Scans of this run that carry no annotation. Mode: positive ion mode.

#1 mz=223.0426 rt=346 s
-----
    208.9890/100
    207.0105/66
    190.9767/62
    210.9877/23
    188.9939/11
    73.0029/11
    150.9940/8
    149.0136/8
    209.9904/8
-----

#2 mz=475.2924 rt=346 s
-----
    251.0277/100
    307.0945/77
    363.1619/67
    308.0969/23
    252.0325/13
    364.1640/10
    419.2239/5
    225.0235/4
    223.0427/4
    147.0852/4
    299.0495/4
    325.1042/3
    269.0396/3
    186.9673/3
    309.1045/2
    228.9660/2
    365.1662/2
    104.9555/2
    172.9514/2
    64.9334/2
    80.9067/1
    323.1443/1
-----

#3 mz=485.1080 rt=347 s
-----
    485.1073/100
    104.9544/10
    186.9705/7
    227.0175/3
    283.0374/2
    225.0200/2
    301.0455/2
    299.0530/2
    128.9202/1
    172.9534/1
    226.0263/1
    223.0403/1
    138.0392/1
    90.9367/1
-----

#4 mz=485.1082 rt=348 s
-----
    485.1070/100
    104.9554/14
    186.9697/14
    172.9545/5
    254.9686/4
    225.0429/2
    227.0218/2
-----

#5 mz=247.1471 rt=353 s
-----
    124.0533/100
    148.0576/33
    154.0420/10
    120.0462/8
    107.0255/7
    165.0870/6
    103.0146/5
-----

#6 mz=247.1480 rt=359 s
-----
    124.0538/100
    148.0559/21
    120.0463/14
    165.0834/7
    107.0254/5
    189.0895/5
    80.9070/5
-----

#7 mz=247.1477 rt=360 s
-----
    124.0535/100
    148.0570/21
    120.0465/13
    107.0253/10
    165.0894/5
    98.0215/4
    154.0441/4
    83.0213/4
-----

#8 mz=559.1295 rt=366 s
-----
    559.1295/100
    228.9619/8
    357.0609/4
    104.9582/3
    128.9189/3
    184.8626/3
    301.0475/3
    286.9924/2
    223.0451/2
    226.0222/2
    285.9982/2
    227.0188/2
    172.9548/2
    284.9949/1
    186.9661/1
    269.9812/1
    355.0628/1
    519.2499/1
    225.0238/1
    557.3887/1
-----

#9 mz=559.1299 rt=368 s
-----
    559.1292/100
    299.0465/2
    357.0583/2
    228.9637/2
    358.0571/2
    301.0445/2
    223.0419/2
    286.9902/2
    355.0607/1
    356.0609/1
    225.0396/1
    300.0470/1
    225.0265/1
    224.0440/1
    227.0181/1
    226.0237/1
    284.9955/1
    268.9785/1
    287.9912/1
    281.0348/1
    184.8647/1
    283.0324/1
-----

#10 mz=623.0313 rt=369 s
-----
    540.0034/100
    623.0303/89
    477.9843/40
    558.0145/27
    475.9891/24
    393.9612/23
    455.9815/19
    559.1312/18
    415.9649/14
    413.9702/13
    331.9402/10
    351.9489/10
    541.0017/9
    228.9618/9
    560.1289/7
    457.9749/6
    289.9277/6
    333.9370/6
    269.9193/5
    353.9407/5
    287.9306/5
    311.9315/5
-----

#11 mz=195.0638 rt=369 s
-----
    138.0345/100
    110.0353/31
    123.0090/24
    195.0627/18
    98.0232/8
    139.0367/7
    109.0029/6
    83.0204/5
    116.9319/5
    154.0437/5
    69.0016/3
-----

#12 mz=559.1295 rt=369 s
-----
    559.1288/100
    357.0576/4
    225.0240/3
    301.0447/3
    286.9916/3
    299.0476/2
    223.0412/2
    227.0207/2
    224.0426/2
    284.9943/2
    356.0583/1
    300.0474/1
    358.0570/1
    355.0586/1
    228.9629/1
    285.9947/1
    226.0279/1
    283.0351/1
    268.9835/1
    266.9847/1
    281.0347/1
    282.0387/1
-----

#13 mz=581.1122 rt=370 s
-----
    541.1170/100
    542.1202/61
    543.1176/47
    299.0473/47
    301.1973/42
    136.9683/31
    467.0970/27
    281.0350/25
    344.9638/22
    149.0147/18
    167.0281/16
    359.0423/16
    210.9963/15
    544.1196/14
    300.0477/14
    285.0212/14
    239.0758/11
    415.0274/11
    469.0937/11
    345.9629/9
    468.0937/9
    147.0341/7
-----

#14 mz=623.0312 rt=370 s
-----
    623.0308/100
    540.0026/95
    559.1292/41
    477.9845/39
    558.0157/31
    393.9609/24
    455.9813/22
    475.9894/20
    413.9706/16
    331.9407/12
    560.1312/10
    541.0071/10
    415.9659/10
    228.9620/10
    351.9481/9
    289.9290/7
    353.9446/6
    290.9114/6
    395.9569/5
    269.9194/5
    457.9799/5
    349.9543/5
-----

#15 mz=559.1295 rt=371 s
-----
    559.1291/100
    357.0568/4
    301.0444/3
    225.0257/3
    286.9920/3
    223.0436/2
    299.0466/2
    227.0194/2
    284.9950/2
    356.0593/2
    224.0430/2
    300.0476/2
    355.0577/1
    228.9625/1
    226.0222/1
    73.0029/1
    358.0582/1
    283.0331/1
    285.9969/1
    287.9939/1
    301.1960/1
    209.0070/1
-----

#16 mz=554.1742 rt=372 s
-----
    355.0589/100
    223.0426/84
    299.0468/83
    225.0220/73
    284.9941/63
    356.0602/33
    300.0473/24
    281.0357/22
    224.0433/22
    266.9820/21
    357.0559/19
    226.0233/13
    285.9949/11
    207.0093/11
    371.0897/10
    301.0438/10
    73.0039/9
    286.9916/9
    149.0142/8
    227.0212/8
    297.0652/7
    282.0367/7
-----

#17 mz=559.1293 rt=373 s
-----
    559.1288/100
    357.0578/4
    225.0260/3
    223.0431/3
    301.0463/3
    286.9928/2
    228.9644/2
    227.0215/2
    299.0482/2
    358.0553/2
    284.9944/2
    300.0486/2
    355.0558/1
    356.0620/1
    226.0226/1
    224.0413/1
    302.0450/1
    285.9934/1
    283.0315/1
    207.0084/1
    73.0037/1
    184.8636/1
-----

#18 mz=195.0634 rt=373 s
-----
    138.0349/100
    110.0347/24
    195.0641/23
    139.0386/9
    123.0094/9
    83.0206/6
    154.0444/5
    109.0044/4
    135.0131/4
-----

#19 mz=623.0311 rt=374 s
-----
    540.0038/100
    623.0323/100
    477.9839/44
    558.0132/37
    393.9628/30
    475.9880/29
    413.9691/21
    455.9814/20
    415.9640/18
    331.9414/15
    541.0067/12
    351.9500/10
    457.9757/9
    289.9279/9
    269.9190/8
    228.9629/8
    290.9115/6
    291.9248/6
    267.9224/6
    353.9435/6
    329.9453/6
    373.9561/5
-----

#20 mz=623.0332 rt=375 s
-----
    540.0041/100
    623.0319/96
    477.9849/38
    558.0151/32
    455.9833/24
    393.9622/21
    475.9899/21
    415.9636/15
    413.9679/13
    331.9417/13
    351.9471/10
    541.0060/10
    457.9781/9
    228.9626/8
    289.9263/7
    353.9388/6
    291.9227/5
    395.9581/5
    290.9122/5
    269.9178/5
    329.9436/5
    125.9576/4
-----

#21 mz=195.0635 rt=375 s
-----
    138.0347/100
    110.0350/48
    195.0635/36
    123.0077/19
    83.0191/14
    154.0467/8
    139.0411/8
    70.0208/7
    69.0003/4
-----

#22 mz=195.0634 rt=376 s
-----
    138.0348/100
    110.0352/22
    123.0087/13
    195.0629/12
    109.0035/9
    98.0201/5
    139.0402/4
    132.9250/4
    154.0469/3
    163.0351/3
    72.8948/3
-----

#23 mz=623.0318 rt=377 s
-----
    540.0012/100
    623.0325/89
    477.9837/31
    558.0152/27
    475.9901/23
    393.9617/20
    455.9815/19
    331.9405/15
    415.9666/15
    413.9673/14
    228.9615/11
    351.9478/9
    541.0085/8
    289.9297/7
    287.9307/7
    290.9125/7
    125.9570/7
    395.9594/7
    373.9544/7
    457.9760/6
    349.9556/6
    333.9378/5
-----

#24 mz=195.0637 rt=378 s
-----
    138.0348/100
    195.0629/27
    110.0351/18
    123.0070/11
    83.0201/6
    154.0462/4
    81.0014/4
    139.0413/4
    109.0055/3
    98.0212/3
    111.0381/3
    70.0207/3
-----

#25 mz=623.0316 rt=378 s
-----
    540.0026/100
    623.0307/83
    558.0139/37
    477.9862/35
    455.9820/27
    393.9612/25
    475.9891/22
    331.9404/16
    413.9700/13
    541.0045/11
    228.9637/11
    415.9659/10
    351.9486/8
    457.9782/7
    289.9290/7
    125.9577/6
    311.9331/6
    329.9416/5
    395.9605/5
    309.9360/5
    495.9983/4
    274.9197/4
-----

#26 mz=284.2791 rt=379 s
-----
    284.2794/100
    102.0543/14
    69.0263/6
    81.0295/6
    74.0165/6
    88.0349/5
-----

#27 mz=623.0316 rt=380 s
-----
    540.0042/100
    623.0300/94
    477.9850/37
    558.0115/34
    393.9629/26
    455.9816/22
    475.9893/20
    413.9689/17
    415.9633/16
    331.9411/14
    351.9516/12
    541.0032/11
    228.9626/11
    290.9150/9
    289.9265/8
    287.9320/7
    329.9442/6
    457.9789/6
    353.9435/6
    373.9529/5
    333.9395/5
    269.9193/5
-----

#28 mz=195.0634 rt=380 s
-----
    138.0347/100
    195.0641/40
    110.0354/25
    123.0099/17
    83.0192/12
    70.0202/8
    139.0373/7
    98.0206/6
    69.0004/6
    109.0036/4
    81.0036/4
-----

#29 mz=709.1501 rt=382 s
-----
    709.1490/100
    228.9639/31
    706.5114/11
    214.9456/8
    705.5150/8
    176.0382/6
    392.9760/5
    707.1730/5
    301.1960/4
    495.2695/3
-----

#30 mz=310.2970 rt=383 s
-----
    135.0844/100
    184.8649/97
    97.0629/91
    93.0306/82
    81.0303/65
    121.0675/64
    83.0450/54
    114.0564/52
    107.0491/51
    100.0390/48
    111.0457/46
    97.0297/45
    71.0414/45
    69.0269/44
    90.9359/44
    139.0811/43
    104.9562/41
    109.0623/41
    128.0705/35
    182.8697/33
    80.9080/33
    275.2531/32
-----

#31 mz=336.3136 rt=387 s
-----
    104.9556/100
    186.9686/20
    184.8626/15
    90.9357/10
    172.9535/10
    109.0654/9
    95.0462/8
    135.0846/6
    254.9636/6
    176.0408/4
    81.0287/4
    91.0160/4
    319.2887/4
    93.0309/4
    147.0894/3
-----

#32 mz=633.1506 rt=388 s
-----
    633.1498/100
    357.0557/4
    355.0616/3
    358.0574/2
    223.0431/2
    301.0480/2
    225.0370/2
    356.0597/1
    299.0480/1
    361.0136/1
    286.9933/1
    184.8652/1
    284.9952/1
    300.0492/1
    228.9641/1
    285.9923/1
    266.8794/1
    631.4787/1
    104.9546/1
    266.9814/1
    226.0222/1
    373.0895/1
-----

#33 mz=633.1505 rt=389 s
-----
    633.1498/100
    357.0569/4
    284.9944/2
    223.0424/2
    356.0594/2
    355.0583/1
    286.9940/1
    301.0446/1
    299.0470/1
    225.0313/1
    300.0475/1
    361.0168/1
    358.0555/1
    224.0441/1
    285.9945/1
    167.0273/1
    359.0194/1
    184.8631/1
    228.9638/1
    149.0151/1
    227.0179/1
-----

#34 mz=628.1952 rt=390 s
-----
    355.0586/100
    299.0468/44
    284.9934/42
    223.0422/39
    356.0599/35
    225.0221/26
    359.0176/24
    357.0562/18
    300.0496/13
    224.0424/13
    371.0921/12
    73.0031/12
    281.0345/11
    285.9952/9
    167.0283/8
    266.9823/8
    360.0179/7
    429.0800/7
    149.0146/7
    341.0060/7
    286.9946/6
    228.9638/5
-----

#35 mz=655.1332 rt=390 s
-----
    467.0964/100
    541.1199/71
    210.9968/54
    468.0977/41
    542.1210/36
    543.1164/26
    469.0925/23
    285.0217/22
    615.1389/20
    616.1431/20
    655.1326/17
    359.0454/12
    228.9635/11
    355.0573/11
    136.9705/10
    617.1293/10
    211.9951/8
    519.2561/8
    470.0966/8
    299.0476/8
    544.1157/8
    184.8633/7
-----

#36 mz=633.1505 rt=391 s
-----
    633.1494/100
    357.0575/5
    355.0571/2
    223.0431/2
    356.0599/2
    299.0478/2
    301.0447/2
    225.0271/2
    286.9930/2
    284.9954/2
    358.0587/1
    361.0181/1
    300.0481/1
    359.0167/1
    285.9931/1
    227.0190/1
    224.0438/1
    373.0879/1
    73.0037/1
    431.0762/1
    226.0227/1
    268.9758/1
-----

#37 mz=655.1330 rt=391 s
-----
    467.0978/100
    541.1171/85
    210.9974/54
    542.1176/44
    468.0977/41
    285.0220/34
    615.1404/23
    469.0916/23
    543.1185/20
    655.1327/18
    136.9685/15
    470.0937/12
    433.0681/11
    359.0448/10
    355.0578/9
    616.1365/9
    211.9978/8
    286.0226/8
    519.2632/8
    228.9613/8
    617.1372/8
    62.9358/7
-----

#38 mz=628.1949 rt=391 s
-----
    355.0586/100
    299.0475/53
    284.9937/48
    223.0425/45
    356.0598/35
    225.0222/34
    359.0182/26
    357.0568/21
    300.0478/15
    371.0909/14
    224.0428/13
    281.0345/12
    285.9948/11
    266.9817/11
    73.0035/10
    360.0172/10
    341.0059/9
    167.0282/9
    429.0795/8
    149.0155/8
    226.0231/8
    297.0686/7
-----

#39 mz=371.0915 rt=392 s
-----
    284.9933/100
    266.9819/48
    299.0484/45
    268.9615/38
    285.9943/26
    73.0034/18
    281.0327/14
    283.0182/12
    286.9898/12
    303.0072/11
    267.9827/11
    225.0202/10
    301.0454/9
    167.0274/8
    149.0154/7
    91.0190/7
    270.9559/7
    269.9596/6
    250.9549/6
    184.8616/6
    265.0066/5
    355.0575/5
-----

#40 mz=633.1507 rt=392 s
-----
    633.1496/100
    357.0567/6
    223.0421/3
    355.0574/3
    301.0455/3
    356.0612/3
    299.0464/3
    284.9944/3
    225.0248/2
    286.9921/2
    300.0476/2
    224.0433/2
    285.9938/2
    358.0572/2
    361.0152/1
    227.0199/1
    226.0237/1
    360.0177/1
    73.0034/1
    373.0894/1
    431.0812/1
    359.0172/1
-----

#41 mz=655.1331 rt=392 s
-----
    467.0968/100
    541.1188/90
    210.9961/54
    542.1191/45
    468.1006/45
    469.0946/28
    543.1153/24
    615.1346/21
    285.0225/21
    655.1355/20
    616.1388/18
    136.9689/14
    617.1431/13
    211.9981/12
    359.0433/9
    355.0570/8
    544.1149/8
    470.0964/7
    433.0684/7
    286.0261/6
    360.0415/6
    393.0726/6
-----

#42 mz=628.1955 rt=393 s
-----
    355.0589/100
    299.0474/56
    223.0426/55
    284.9941/46
    356.0595/37
    225.0222/34
    359.0169/24
    357.0563/20
    300.0481/17
    371.0898/15
    281.0353/14
    285.9945/14
    266.9821/14
    224.0440/11
    167.0276/9
    73.0028/9
    341.0049/9
    360.0169/9
    429.0811/8
    301.0453/8
    226.0235/7
    149.0149/6
-----

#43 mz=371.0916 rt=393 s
-----
    284.9934/100
    299.0468/42
    266.9829/39
    268.9641/32
    73.0039/24
    285.9926/21
    303.0073/18
    283.0127/15
    281.0336/14
    267.9807/13
    167.0281/12
    149.0140/12
    91.0170/12
    286.9879/10
    269.9617/10
    300.0516/8
    355.0591/8
    104.9555/6
    250.9489/6
    184.8637/5
    150.9951/5
    265.0031/5
-----

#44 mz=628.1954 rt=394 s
-----
    355.0587/100
    299.0471/58
    223.0423/52
    284.9940/49
    356.0589/39
    225.0223/34
    359.0174/25
    357.0573/21
    371.0905/18
    300.0480/17
    266.9821/13
    281.0340/13
    224.0433/12
    285.9939/11
    341.0047/10
    167.0277/9
    301.0439/9
    73.0037/8
    360.0180/8
    429.0828/8
    149.0153/7
    286.9910/7
-----

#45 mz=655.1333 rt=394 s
-----
    467.0956/100
    541.1175/82
    210.9968/64
    468.0975/58
    542.1185/49
    285.0231/32
    615.1378/29
    469.0916/28
    543.1154/25
    355.0593/21
    616.1370/20
    655.1310/17
    136.9683/13
    211.9977/12
    359.0456/11
    299.0471/10
    519.2567/10
    617.1399/10
    544.1183/9
    284.9953/8
    470.0949/8
    184.8631/6
-----

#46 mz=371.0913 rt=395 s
-----
    284.9940/100
    266.9827/50
    299.0475/40
    268.9602/33
    73.0037/24
    285.9950/21
    283.0154/19
    281.0337/17
    149.0138/15
    184.8624/13
    167.0300/12
    286.9916/11
    91.0182/10
    301.0463/9
    303.0064/7
    270.9594/7
    368.4235/7
    267.9810/7
    284.0123/6
    123.0081/6
    355.0547/5
    282.0333/5
-----

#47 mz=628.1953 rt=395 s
-----
    355.0590/100
    299.0467/73
    223.0426/63
    284.9953/62
    225.0227/47
    356.0591/36
    359.0169/35
    357.0581/22
    266.9837/20
    285.9937/17
    281.0347/16
    300.0470/16
    167.0284/14
    371.0902/14
    360.0176/13
    341.0052/12
    73.0040/12
    301.0446/11
    286.9902/11
    361.0143/9
    224.0427/9
    207.0094/8
-----

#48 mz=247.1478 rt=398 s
-----
    124.0532/100
    148.0565/30
    107.0237/13
    165.0839/6
    154.0445/6
    80.9060/4
    166.9787/4
    125.0556/3
    184.8636/3
-----

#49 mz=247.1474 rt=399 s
-----
    124.0534/100
    148.0573/25
    165.0845/10
    107.0228/9
    184.8618/6
    83.0202/5
    166.9818/4
    125.0570/4
    120.0451/4
    189.0884/3
-----

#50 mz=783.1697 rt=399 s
-----
    783.1700/100
    413.2588/3
    104.9575/3
    228.9635/3
    186.9700/3
    346.7752/2
    268.9795/2
    355.0566/2
    184.8668/2
    357.0545/2
    281.0371/2
-----

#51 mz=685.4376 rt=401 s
-----
    685.4376/100
    519.2559/10
    184.8631/5
    520.2690/4
    228.9618/4
    346.7759/3
    266.8743/2
    214.9460/1
    188.9421/1
    521.2707/1
    284.8018/1
    104.9551/1
-----

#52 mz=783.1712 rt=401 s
-----
    783.1697/100
    393.2886/24
    413.2588/16
    184.8644/7
    228.9632/6
    519.2560/5
    414.2637/4
    394.2969/3
    346.7791/3
    188.9404/3
    186.9682/3
    301.1265/3
    281.1537/2
-----

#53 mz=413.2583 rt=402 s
-----
    413.2580/100
    301.1278/71
    184.8630/28
    188.9905/28
    329.2289/17
    302.1302/14
    170.9760/12
    104.9532/10
    80.9067/6
    411.1947/6
-----

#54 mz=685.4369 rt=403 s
-----
    685.4375/100
    519.2565/8
    520.2604/3
    186.9727/2
    266.8779/1
    214.9462/1
    228.9576/1
    184.8658/1
    185.8675/1
    346.7720/1
    254.9655/1
    414.2682/1
-----

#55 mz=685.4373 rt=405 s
-----
    685.4379/100
    519.2592/7
    520.2650/3
    186.9702/2
    184.8628/2
    228.9628/2
    266.8781/2
    346.7830/1
    104.9586/1
    521.2769/1
    268.9824/1
-----

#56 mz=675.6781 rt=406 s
-----
    338.3292/100
    321.3025/32
    339.3332/31
    303.2914/18
    149.1025/9
    97.0625/9
    135.0856/9
    114.0565/7
    121.0679/7
    83.0438/6
    322.3041/6
    128.0736/6
    111.0795/5
    184.8629/5
    139.0800/5
    184.1441/5
    123.0824/5
    304.2933/5
    177.1380/5
    170.1248/4
    95.0473/4
    153.0985/4
-----

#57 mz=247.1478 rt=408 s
-----
    124.0529/100
    148.0567/35
    107.0236/11
    184.8649/9
    125.0557/7
    83.0188/7
    165.0870/5
    189.0884/5
    120.0471/4
    154.0444/3
    149.0608/3
-----

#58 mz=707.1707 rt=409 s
-----
    707.1702/100
    357.0563/3
    355.0567/3
    356.0594/2
    299.0473/2
    361.0154/2
    223.0430/1
    284.9921/1
    359.0186/1
    301.0437/1
    300.0485/1
    431.0808/1
    373.0855/1
    224.0442/1
    225.0357/1
    285.9939/1
    286.9914/1
    268.9818/1
    360.0195/1
-----

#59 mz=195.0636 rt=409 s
-----
    138.0349/100
    110.0353/30
    195.0653/21
    123.0078/17
    139.0382/7
    83.0181/7
    109.0032/5
-----

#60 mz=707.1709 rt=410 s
-----
    707.1702/100
    357.0563/3
    355.0582/2
    299.0465/2
    356.0601/2
    361.0161/2
    223.0423/2
    301.0453/1
    359.0186/1
    284.9921/1
    300.0486/1
    225.0359/1
    373.0881/1
    360.0156/1
    431.0799/1
    286.9932/1
    358.0600/1
    343.0022/1
    73.0034/1
    227.0177/1
    167.0274/1
    281.0372/1
-----

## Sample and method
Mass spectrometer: impact HD
Study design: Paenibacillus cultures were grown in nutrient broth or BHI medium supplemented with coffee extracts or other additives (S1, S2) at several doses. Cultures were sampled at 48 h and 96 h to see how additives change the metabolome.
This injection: run type: blank
Dataset: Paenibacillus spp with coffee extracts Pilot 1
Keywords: Paenibacillus, Coffee
Repository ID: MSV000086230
